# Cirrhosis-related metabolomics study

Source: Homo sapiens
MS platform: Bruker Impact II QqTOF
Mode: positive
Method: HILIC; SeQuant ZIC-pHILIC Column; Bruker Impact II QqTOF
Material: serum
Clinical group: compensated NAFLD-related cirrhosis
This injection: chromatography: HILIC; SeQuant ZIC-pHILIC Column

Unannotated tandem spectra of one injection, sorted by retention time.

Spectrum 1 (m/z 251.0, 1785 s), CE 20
{"mz": [197.0,224.0,242.0,251.0],
 "I": [673,999,936,601]}

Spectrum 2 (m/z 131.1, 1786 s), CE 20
{"mz": [73.1,86.1],
 "I": [999,350]}

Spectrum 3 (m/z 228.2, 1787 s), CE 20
{"mz": [67.1,81.1,95.1],
 "I": [494,504,999]}

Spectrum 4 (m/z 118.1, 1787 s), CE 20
{"mz": [72.1],
 "I": [999]}

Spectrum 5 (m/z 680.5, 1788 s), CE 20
{"mz": [607.4,663.5,664.5],
 "I": [206,999,579]}

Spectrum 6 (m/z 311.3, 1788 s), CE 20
{"mz": [91.1,149.0,311.2],
 "I": [999,457,568]}

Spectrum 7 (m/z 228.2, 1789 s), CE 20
{"mz": [67.1,81.1,95.1,109.1],
 "I": [507,656,999,668]}

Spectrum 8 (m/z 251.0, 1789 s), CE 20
{"mz": [197.0,224.0,242.0,251.0],
 "I": [681,984,999,488]}

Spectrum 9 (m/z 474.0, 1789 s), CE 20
{"mz": [474.0],
 "I": [999]}

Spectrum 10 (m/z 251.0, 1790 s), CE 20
{"mz": [197.0,224.0,242.0,251.0],
 "I": [614,877,999,491]}

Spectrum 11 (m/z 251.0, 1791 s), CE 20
{"mz": [197.0,224.0,242.0,251.0],
 "I": [616,999,736,452]}

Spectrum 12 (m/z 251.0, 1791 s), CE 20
{"mz": [197.0,224.0,242.0,251.0],
 "I": [559,999,733,409]}

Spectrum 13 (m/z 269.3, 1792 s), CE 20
{"mz": [224.0,242.0,251.0,252.0],
 "I": [657,468,999,336]}

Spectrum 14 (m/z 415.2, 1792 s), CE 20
{"mz": [119.1],
 "I": [999]}

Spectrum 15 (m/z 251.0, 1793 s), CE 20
{"mz": [197.0,224.0,242.0,251.0],
 "I": [828,999,979,739]}

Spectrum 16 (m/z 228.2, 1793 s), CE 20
{"mz": [67.1,81.1,83.1,95.1,109.1,175.2],
 "I": [520,733,525,999,538,434]}

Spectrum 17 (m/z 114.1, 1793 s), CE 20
{"mz": [70.1,114.1],
 "I": [999,829]}

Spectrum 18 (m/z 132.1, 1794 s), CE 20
{"mz": [73.1,86.1],
 "I": [999,374]}

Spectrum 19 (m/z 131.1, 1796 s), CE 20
{"mz": [73.1,86.1],
 "I": [935,999]}

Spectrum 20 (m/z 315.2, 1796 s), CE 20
{"mz": [91.1,315.2],
 "I": [999,658]}

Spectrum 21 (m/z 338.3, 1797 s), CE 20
{"mz": [338.3],
 "I": [999]}

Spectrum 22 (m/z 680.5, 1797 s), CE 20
{"mz": [607.4,663.5,664.5],
 "I": [204,999,532]}

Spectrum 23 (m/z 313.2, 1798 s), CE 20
{"mz": [91.1],
 "I": [999]}

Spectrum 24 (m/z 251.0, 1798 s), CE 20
{"mz": [197.0,224.0,242.0,251.0],
 "I": [682,949,999,610]}

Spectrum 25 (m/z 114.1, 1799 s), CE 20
{"mz": [114.1],
 "I": [999]}

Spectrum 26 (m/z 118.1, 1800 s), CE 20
{"mz": [72.1],
 "I": [999]}

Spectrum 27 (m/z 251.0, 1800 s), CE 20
{"mz": [197.0,224.0,242.0,251.0],
 "I": [554,999,831,545]}

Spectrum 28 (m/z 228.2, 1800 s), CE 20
{"mz": [67.1,81.1,95.1,97.1,109.1],
 "I": [449,601,999,470,519]}

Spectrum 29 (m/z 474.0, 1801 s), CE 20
{"mz": [474.0],
 "I": [999]}

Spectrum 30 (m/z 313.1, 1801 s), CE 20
{"mz": [91.1],
 "I": [999]}
